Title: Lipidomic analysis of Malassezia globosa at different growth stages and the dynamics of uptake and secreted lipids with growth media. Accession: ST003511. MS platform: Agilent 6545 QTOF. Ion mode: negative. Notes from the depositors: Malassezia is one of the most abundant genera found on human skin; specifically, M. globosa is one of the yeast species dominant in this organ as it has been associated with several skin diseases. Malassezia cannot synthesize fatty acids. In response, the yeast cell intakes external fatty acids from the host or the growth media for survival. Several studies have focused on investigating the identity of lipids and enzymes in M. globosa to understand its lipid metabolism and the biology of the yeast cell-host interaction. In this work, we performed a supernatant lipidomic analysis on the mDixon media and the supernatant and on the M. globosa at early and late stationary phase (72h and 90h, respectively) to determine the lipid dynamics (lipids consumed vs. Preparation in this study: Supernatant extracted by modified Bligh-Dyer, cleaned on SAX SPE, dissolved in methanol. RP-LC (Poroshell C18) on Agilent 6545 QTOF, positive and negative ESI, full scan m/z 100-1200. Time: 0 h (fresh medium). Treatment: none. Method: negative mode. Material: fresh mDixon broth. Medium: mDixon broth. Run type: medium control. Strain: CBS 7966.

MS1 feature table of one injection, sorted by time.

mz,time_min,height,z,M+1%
461.330,24.45,1.5e3,1,49
136.892,24.46,1.3e3,-,-
447.315,24.47,2.0e3,-,-
415.323,24.47,1.9e3,-,-
284.269,24.47,1.1e3,-,-
415.309,24.47,2.3e3,-,-
1217.135,24.47,1.2e3,-,-
381.233,24.48,1.4e3,-,-
416.325,24.49,2.3e3,-,-
460.317,24.49,3.0e3,-,-
132.868,24.49,1.8e3,-,-
1647.988,24.49,1.2e3,-,-
373.065,24.50,1.3e3,-,-
313.218,24.50,1.2e3,-,-
461.312,24.51,2.8e3,-,-
415.315,24.51,2.6e3,-,-
1501.157,24.51,1.3e3,-,-
714.626,24.51,1.0e3,-,-
461.330,24.51,2.6e3,1,27
444.321,24.51,1.4e3,-,-
1753.410,24.51,1.3e3,-,-
559.316,24.51,1.0e3,-,-
1751.411,24.52,1.6e3,-,-
1218.136,24.52,1.3e3,-,-
462.321,24.52,1.2e3,-,-
340.204,24.52,1.1e3,-,-
474.316,24.52,2.9e3,1,25
530.321,24.52,1.0e3,-,-
472.316,24.53,2.6e3,-,-
412.312,24.53,1.3e3,-,-
503.321,24.53,1.1e3,-,-
1278.103,24.54,1.6e3,-,-
167.038,24.54,1.3e3,-,-
240.061,24.55,2.7e3,-,-
166.042,24.56,1.6e3,-,-
202.002,24.56,1.4e3,-,-
303.055,24.56,2.4e3,-,-
191.015,24.56,1.6e3,-,-
304.107,24.56,1.5e3,-,-
317.107,24.56,1.1e3,-,-
115.002,24.57,2.9e3,-,-
319.100,24.57,2.5e3,-,-
404.102,24.57,1.8e3,-,-
261.004,24.57,1.5e3,-,-
272.985,24.57,1.4e3,-,-
206.014,24.57,1.3e3,-,-
431.034,24.57,1.1e3,-,-
217.053,24.57,2.8e3,-,-
275.057,24.57,2.1e3,-,-
305.103,24.57,1.9e3,-,-
242.177,24.57,1.8e3,-,-
147.009,24.57,1.8e3,-,-
112.007,24.57,1.7e3,-,-
374.112,24.57,1.3e3,-,-
607.460,24.58,2.4e3,-,-
1677.393,24.58,1.5e3,-,-
290.073,24.58,1.1e3,-,-
216.054,24.59,1.7e3,-,-
375.107,24.59,1.2e3,-,-
201.056,24.59,1.9e3,-,-
163.004,24.59,1.1e3,-,-
204.017,24.60,2.6e3,-,-
298.049,24.60,2.6e3,-,-
953.664,24.60,1.5e3,1,62
314.080,24.61,2.8e3,-,-
1823.430,24.61,1.1e3,-,-
445.086,24.61,1.1e3,-,-
255.233,24.61,1.1e3,-,-
309.174,24.61,1.0e3,-,-
116.928,24.62,1.6e3,-,-
134.865,24.62,2.2e3,-,-
461.312,24.62,1.7e3,-,-
501.362,24.63,2.5e3,-,-
457.321,24.63,1.5e3,-,-
1219.136,24.63,1.3e3,-,-
1122.975,24.64,1.6e3,-,-
489.317,24.64,1.4e3,-,-
1750.411,24.64,1.4e3,-,-
337.206,24.64,2.9e3,-,-
509.317,24.64,2.5e3,-,-
415.320,24.64,2.4e3,-,-
709.649,24.64,1.2e3,-,-
460.317,24.65,2.6e3,-,-
567.381,24.65,1.4e3,-,-
514.325,24.65,1.1e3,-,-
142.925,24.65,1.1e3,-,-
335.011,24.65,1.1e3,-,-
1121.972,24.65,2.6e3,-,-
149.009,24.66,2.4e3,-,-
299.027,24.66,1.3e3,-,-
315.077,24.67,2.1e3,-,-
264.055,24.67,1.8e3,-,-
144.052,24.67,2.9e3,-,-
205.014,24.67,2.4e3,-,-
113.003,24.67,2.4e3,-,-
147.009,24.67,1.9e3,-,-
685.545,24.67,1.1e3,-,-
200.060,24.68,1.4e3,-,-
303.055,24.69,2.0e3,-,-
319.100,24.69,2.1e3,1,28
263.059,24.69,1.2e3,-,-
374.111,24.69,1.0e3,-,-
318.103,24.70,2.4e3,-,-
173.061,24.70,1.7e3,-,-
104.021,24.71,2.5e3,-,-
241.057,24.71,2.1e3,-,-
551.255,24.71,1.2e3,-,-
247.061,24.71,1.1e3,-,-
461.311,24.72,1.2e3,-,-
203.016,24.72,1.0e3,-,-
429.305,24.74,1.2e3,-,-
501.362,24.75,1.6e3,-,-
510.320,24.75,1.2e3,-,-
299.045,24.75,1.7e3,-,-
139.007,24.76,1.9e3,-,-
289.109,24.77,1.3e3,-,-
220.053,24.78,1.5e3,-,-
304.106,24.78,1.2e3,-,-
405.099,24.79,1.3e3,-,-
157.014,24.79,1.8e3,-,-
206.055,24.79,1.7e3,-,-
375.108,24.79,1.0e3,-,-
265.052,24.80,2.9e3,-,-
459.314,24.82,3.0e3,1,30
118.996,24.85,1.4e3,-,-
281.249,24.85,1.0e3,-,-
133.010,24.86,2.3e3,-,-
146.012,24.86,1.6e3,-,-
161.006,24.86,1.1e3,-,-
251.056,24.86,1.0e3,-,-
264.056,24.87,1.9e3,-,-
132.014,24.87,2.0e3,-,-
175.004,24.87,1.6e3,-,-
129.000,24.88,2.2e3,-,-
415.316,24.88,1.9e3,-,-
488.313,24.90,1.6e3,1,51
747.618,24.90,1.5e3,-,-
103.057,24.91,2.8e3,-,-
174.007,24.91,1.2e3,-,-
725.644,24.92,1.5e3,-,-
103.002,24.93,3.0e3,-,-
158.975,24.95,1.0e3,-,-
128.002,24.99,2.1e3,-,-
102.061,25.00,1.1e3,-,-
415.317,25.01,1.4e3,-,-
161.063,25.01,1.2e3,-,-
726.647,25.02,1.2e3,-,-
187.003,25.02,1.5e3,-,-
315.075,25.03,1.1e3,-,-
318.103,25.05,1.4e3,-,-
102.005,25.07,1.3e3,-,-
189.022,25.07,1.2e3,-,-
288.112,25.09,1.1e3,-,-
219.064,25.10,1.1e3,-,-
272.985,25.11,1.5e3,-,-
232.013,25.11,1.0e3,-,-
218.993,25.13,1.0e3,-,-
276.058,25.15,2.5e3,-,-
132.995,25.15,1.2e3,-,-
202.003,25.15,1.1e3,-,-
161.006,25.16,1.1e3,-,-
117.000,25.18,1.7e3,-,-
200.059,25.20,1.2e3,-,-
357.986,25.21,1.1e3,-,-
288.112,25.25,1.2e3,-,-
114.005,25.26,1.8e3,-,-
220.053,25.27,1.3e3,-,-
131.052,25.28,1.3e3,-,-
175.004,25.30,1.3e3,-,-
116.928,25.32,1.1e3,-,-
271.988,25.32,1.0e3,-,-
104.001,25.35,1.6e3,-,-
177.001,25.37,1.4e3,-,-
415.318,25.37,1.2e3,-,-
217.056,25.37,1.1e3,-,-
447.314,25.38,1.2e3,-,-
272.982,25.41,1.0e3,-,-
117.000,25.41,1.6e3,-,-
955.971,25.42,1.9e3,-,-
292.055,25.42,1.2e3,-,-
167.038,25.42,1.1e3,-,-
318.103,25.43,1.1e3,-,-
217.054,25.47,1.6e3,-,-
119.052,25.51,1.1e3,-,-
131.052,25.51,1.1e3,-,-
358.983,25.52,1.1e3,-,-
147.009,25.53,1.4e3,-,-
114.005,25.54,1.5e3,-,-
166.041,25.54,1.1e3,-,-
567.381,25.56,1.1e3,-,-
161.005,25.56,1.0e3,-,-
200.059,25.58,1.0e3,-,-
132.014,25.62,1.4e3,-,-
1036.994,25.65,1.1e3,-,-
1647.982,25.67,1.1e3,-,-
251.055,25.71,1.1e3,-,-
272.984,25.72,1.3e3,-,-
187.004,25.74,1.4e3,-,-
129.002,25.78,1.1e3,-,-
146.012,25.81,1.1e3,-,-
